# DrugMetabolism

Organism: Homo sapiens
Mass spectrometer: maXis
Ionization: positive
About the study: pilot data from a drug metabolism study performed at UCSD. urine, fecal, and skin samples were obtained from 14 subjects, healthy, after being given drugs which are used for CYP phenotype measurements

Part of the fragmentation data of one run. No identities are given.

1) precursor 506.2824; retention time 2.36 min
[[506.281,100] [488.591,32] [406.225,24] [159.097,19] [404.931,16] [232.983,15] [334.029,15] [130.088,14] [498.772,13] [305.111,13]]

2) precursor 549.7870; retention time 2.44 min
[[549.791,100] [110.072,21] [296.151,18] [293.005,10] [175.117,10] [366.940,8] [428.964,8] [325.152,8] [170.061,7] [431.013,7]]

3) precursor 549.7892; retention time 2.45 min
[[549.790,100] [110.070,25] [296.157,23] [324.140,14] [175.122,13] [159.078,9] [130.050,8] [314.998,8] [538.300,8] [195.088,8]]

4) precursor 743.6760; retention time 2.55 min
[[743.676,100] [680.851,17] [731.995,16] [240.130,13] [715.944,11] [560.288,11] [725.390,10] [737.677,10] [738.339,10] [261.161,9]]

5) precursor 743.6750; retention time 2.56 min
[[743.681,100] [737.662,29] [644.027,11] [678.783,9] [680.850,8] [499.216,7] [578.298,7] [384.721,7] [684.908,7] [484.273,7]]

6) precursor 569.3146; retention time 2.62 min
[[569.315,100] [422.900,6] [494.933,5] [482.110,5] [567.748,5] [171.147,4] [470.844,4] [465.731,4] [317.216,4] [209.110,3]]

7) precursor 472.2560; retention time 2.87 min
[[472.259,100] [299.138,14] [298.141,14] [191.037,12] [247.174,12] [397.478,12] [177.110,11] [281.191,11] [306.800,11] [162.919,11]]

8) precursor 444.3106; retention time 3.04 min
[[444.313,100] [299.138,14] [300.142,13] [89.057,11] [365.450,11] [350.890,10] [217.025,9] [409.250,9] [427.149,9] [346.934,8]]

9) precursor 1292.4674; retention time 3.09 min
[[366.146,100] [274.089,65] [204.086,49] [657.228,38] [292.102,37] [168.065,32] [138.052,29] [1177.442,27] [1286.892,23] [197.046,23]]

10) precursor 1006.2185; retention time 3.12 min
[[644.011,100] [924.233,16] [408.211,14] [1000.561,14] [645.012,12] [916.268,10] [766.065,9] [167.081,8] [905.520,8] [593.220,8]]

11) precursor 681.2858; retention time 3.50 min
[[299.141,100] [429.166,47] [650.251,27] [300.147,23] [512.219,20] [430.163,16] [286.307,15] [132.102,14] [647.123,14] [186.081,13]]

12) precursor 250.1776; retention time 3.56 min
[[250.175,100] [232.076,10] [238.954,10] [83.021,8] [112.996,8] [147.115,6] [178.078,6] [231.173,6]]

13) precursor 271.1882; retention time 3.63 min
[[271.188,100] [201.054,18] [259.093,6] [173.968,5] [195.136,5] [173.068,5] [237.027,4] [107.083,3] [135.041,3]]

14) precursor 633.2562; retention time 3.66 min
[[633.256,100] [299.138,59] [300.143,13] [284.116,12] [429.169,12] [301.119,9] [255.115,7] [327.103,5] [427.156,5] [333.141,5]]

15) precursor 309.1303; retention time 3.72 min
[[309.133,100] [137.991,13] [184.892,13] [82.942,10] [239.161,10] [241.110,8] [307.132,7] [171.844,6]]

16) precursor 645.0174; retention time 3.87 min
[[645.017,100] [299.138,66] [566.424,48] [643.302,43] [600.922,30] [527.257,28] [473.022,25] [548.228,25] [426.863,25] [566.981,25]]

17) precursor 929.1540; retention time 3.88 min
[[644.011,100] [308.125,83] [906.792,23] [877.341,22] [309.126,18] [904.961,17] [926.349,16] [926.055,16] [326.142,13] [527.256,13]]

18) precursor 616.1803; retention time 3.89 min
[[616.183,100] [243.938,38] [465.050,37] [333.204,32] [478.004,32] [540.005,32] [212.919,30] [557.159,30] [614.170,27] [167.937,26]]

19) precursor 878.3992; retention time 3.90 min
[[308.125,100] [593.263,21] [309.130,20] [326.136,11] [594.266,8] [310.133,2] [595.267,1] [349.151,1] [327.142,1]]

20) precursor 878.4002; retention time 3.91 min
[[308.125,100] [309.130,20] [593.263,16] [326.135,11] [594.268,7] [310.135,4] [327.142,2] [595.268,2] [596.269,1] [308.052,1]]

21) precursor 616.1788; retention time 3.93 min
[[616.178,100] [614.183,17] [498.150,16] [558.022,15] [557.175,13] [333.203,9] [375.853,9] [540.000,9] [251.142,8] [331.955,8]]

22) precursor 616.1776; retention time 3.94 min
[[616.178,100] [557.166,15] [558.164,9] [614.186,7] [417.417,6] [331.949,5] [413.974,4] [559.174,4] [533.127,4] [455.989,4]]

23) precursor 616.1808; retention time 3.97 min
[[616.177,100] [557.171,19] [540.012,12] [455.986,9] [351.962,8] [558.022,7] [289.941,6] [562.012,6] [185.979,6] [498.154,6]]

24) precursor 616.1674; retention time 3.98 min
[[558.174,100] [557.166,77] [477.980,69] [614.176,64] [352.941,60] [391.981,47] [251.931,42] [166.116,36] [291.940,36] [498.184,36]]

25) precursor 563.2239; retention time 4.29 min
[[387.189,100] [563.225,40] [388.192,11] [387.144,7] [216.188,7] [344.151,6] [293.299,6] [472.726,6] [391.941,5] [222.009,5]]

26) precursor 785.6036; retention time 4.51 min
[[184.074,100] [785.594,17] [722.487,9] [746.603,7] [782.599,6] [572.088,5] [696.239,5] [161.057,5] [186.077,4] [208.075,4]]

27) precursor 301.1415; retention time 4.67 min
[[301.144,100] [265.256,25] [247.240,14] [192.018,9] [177.163,8] [299.195,8] [107.048,8] [86.103,7] [83.047,7] [161.976,7]]

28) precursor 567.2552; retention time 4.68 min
[[391.221,100] [392.219,23] [567.255,23] [310.313,16] [396.025,14] [220.997,12] [337.204,12] [299.301,12] [119.017,11] [136.868,11]]

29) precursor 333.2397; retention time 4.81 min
[[333.240,100] [309.894,7] [81.001,6] [168.950,6] [117.072,6] [189.165,5] [331.261,5] [247.165,3] [331.216,3]]

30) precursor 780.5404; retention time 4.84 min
[[184.072,100] [597.493,13] [721.469,7] [598.496,4] [232.128,3] [493.244,3] [377.738,3] [597.440,3] [722.393,3] [125.001,3]]

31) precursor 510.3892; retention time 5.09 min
[[510.383,100] [227.122,91] [508.372,87] [507.367,81] [253.205,74] [321.243,65] [205.196,63] [228.124,59] [237.151,54] [201.171,46]]

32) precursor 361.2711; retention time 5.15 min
[[361.273,100] [239.040,5] [359.248,4] [189.021,3] [203.181,3]]

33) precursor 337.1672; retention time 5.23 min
[[337.168,100] [225.039,56] [185.009,43] [335.156,32] [189.006,32] [239.048,22] [169.013,21] [215.037,19] [184.984,19] [170.998,18]]

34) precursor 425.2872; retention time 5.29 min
[[425.285,100] [81.072,12] [391.367,11] [351.174,9] [80.947,9] [387.321,8] [268.995,8] [383.320,8] [337.172,7] [343.292,6]]

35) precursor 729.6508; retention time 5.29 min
[[376.316,100] [337.279,39] [377.326,30] [587.542,23] [184.072,22] [375.284,14] [340.165,10] [340.292,8] [378.353,6] [338.268,6]]

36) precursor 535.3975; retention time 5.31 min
[[535.392,100] [339.250,55] [533.371,49] [283.192,27] [340.257,21] [375.354,15] [533.311,15] [133.099,14] [521.413,13] [239.132,13]]

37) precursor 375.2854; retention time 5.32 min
[[375.287,100] [317.254,13] [257.076,10] [357.274,9] [181.055,8] [137.129,7] [170.969,6] [260.131,6] [283.258,5]]

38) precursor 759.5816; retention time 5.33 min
[[184.073,100] [759.575,15] [185.076,5] [186.076,1]]

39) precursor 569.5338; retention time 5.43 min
[[569.533,100] [549.445,10] [531.444,10] [567.398,10] [566.567,9] [535.336,9] [567.437,7] [533.313,7] [566.441,7] [181.154,7]]

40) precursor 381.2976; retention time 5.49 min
[[381.297,100] [357.192,14] [339.183,5] [189.004,5] [359.192,4] [153.019,4] [358.193,3] [341.174,3] [176.983,3] [190.003,3]]

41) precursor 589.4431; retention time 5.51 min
[[587.548,100] [589.446,67] [339.246,21] [587.430,16] [586.415,11] [277.217,10] [275.196,8] [573.447,7] [362.231,7] [423.202,7]]

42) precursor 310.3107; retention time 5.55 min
[[310.313,100] [111.115,23] [275.271,21] [83.086,20] [224.215,20] [255.256,17] [291.234,17] [150.138,17] [107.084,14] [81.070,14]]

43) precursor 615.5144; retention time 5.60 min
[[613.444,100] [299.258,98] [281.249,96] [300.257,84] [337.233,72] [335.219,68] [279.240,55] [155.142,38] [613.304,36] [339.245,33]]

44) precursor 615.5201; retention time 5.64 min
[[299.261,100] [337.237,87] [613.450,56] [281.247,48] [263.230,38] [335.219,33] [179.145,24] [282.258,23] [339.242,23] [296.230,19]]

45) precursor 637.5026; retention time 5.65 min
[[637.505,100] [635.482,27] [634.467,19] [167.146,7] [597.408,7] [460.325,6] [354.239,5] [503.311,5] [635.393,5] [495.350,5]]

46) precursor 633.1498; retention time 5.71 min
[[633.150,100] [373.092,6] [371.107,5] [431.080,5] [299.059,4] [599.366,4] [467.380,4] [357.073,3] [225.055,3] [358.063,3]]

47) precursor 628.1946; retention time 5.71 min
[[371.103,100] [355.067,93] [372.099,78] [356.067,54] [223.061,49] [299.062,28] [357.065,27] [281.049,27] [297.087,26] [445.119,20]]

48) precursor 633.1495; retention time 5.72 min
[[633.151,100] [357.068,10] [373.101,6] [356.068,4] [372.100,4] [337.173,4] [371.097,4] [224.063,4] [355.072,4] [225.059,3]]

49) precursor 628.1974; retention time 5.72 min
[[355.069,100] [371.100,79] [223.062,73] [445.121,47] [343.106,41] [373.098,36] [356.063,35] [372.110,35] [447.120,32] [297.080,28]]

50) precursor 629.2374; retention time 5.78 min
[[331.103,100] [343.098,52] [629.236,51] [224.065,26] [337.163,20] [627.398,17] [627.502,17] [325.994,14] [355.224,13] [266.997,13]]

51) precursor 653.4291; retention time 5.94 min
[[391.198,100] [653.423,31] [373.193,30] [393.197,27] [392.202,18] [338.343,12] [374.191,10] [371.175,9] [281.245,8] [389.187,8]]

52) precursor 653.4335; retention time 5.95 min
[[391.201,100] [393.194,57] [653.432,54] [392.203,26] [375.186,22] [651.427,16] [389.182,14] [394.195,13] [373.191,11] [395.199,9]]

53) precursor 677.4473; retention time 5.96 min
[[641.472,100] [642.476,38] [361.235,31] [675.421,6] [643.492,6] [362.237,6] [639.440,6] [80.951,5] [640.469,4] [635.411,4]]

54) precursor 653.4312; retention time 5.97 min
[[391.199,100] [653.426,51] [392.203,27] [393.199,24] [373.187,22] [375.184,11] [371.174,10] [389.186,9] [185.009,7] [617.399,7]]

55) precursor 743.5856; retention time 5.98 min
[[184.073,100] [185.073,7] [393.154,6] [741.396,5] [709.396,4] [495.543,4] [340.250,3] [98.054,3] [686.446,3] [704.062,3]]

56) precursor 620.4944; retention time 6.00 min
[[620.496,100] [339.249,72] [617.474,27] [540.006,21] [618.475,16] [340.256,8] [477.992,8] [337.234,8] [558.013,7] [415.969,6]]

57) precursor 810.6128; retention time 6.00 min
[[184.074,100] [806.567,14] [807.573,10] [808.584,8] [185.077,7] [624.505,6] [625.497,5] [623.504,4] [748.492,3] [747.484,3]]

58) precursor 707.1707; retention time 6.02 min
[[707.168,100] [373.097,10] [356.066,6] [223.063,4] [357.066,4] [372.103,3] [430.086,3] [359.032,3] [374.096,3] [446.124,3]]

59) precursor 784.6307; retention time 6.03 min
[[184.072,100] [619.493,16] [781.557,6] [782.566,5] [620.489,5] [185.075,5] [721.467,2] [641.479,2] [361.228,2] [780.565,2]]

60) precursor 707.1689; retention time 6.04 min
[[707.171,100] [225.059,6] [373.110,6] [446.128,5] [371.102,5] [374.100,5] [224.061,4] [223.058,4] [447.114,4] [301.059,4]]
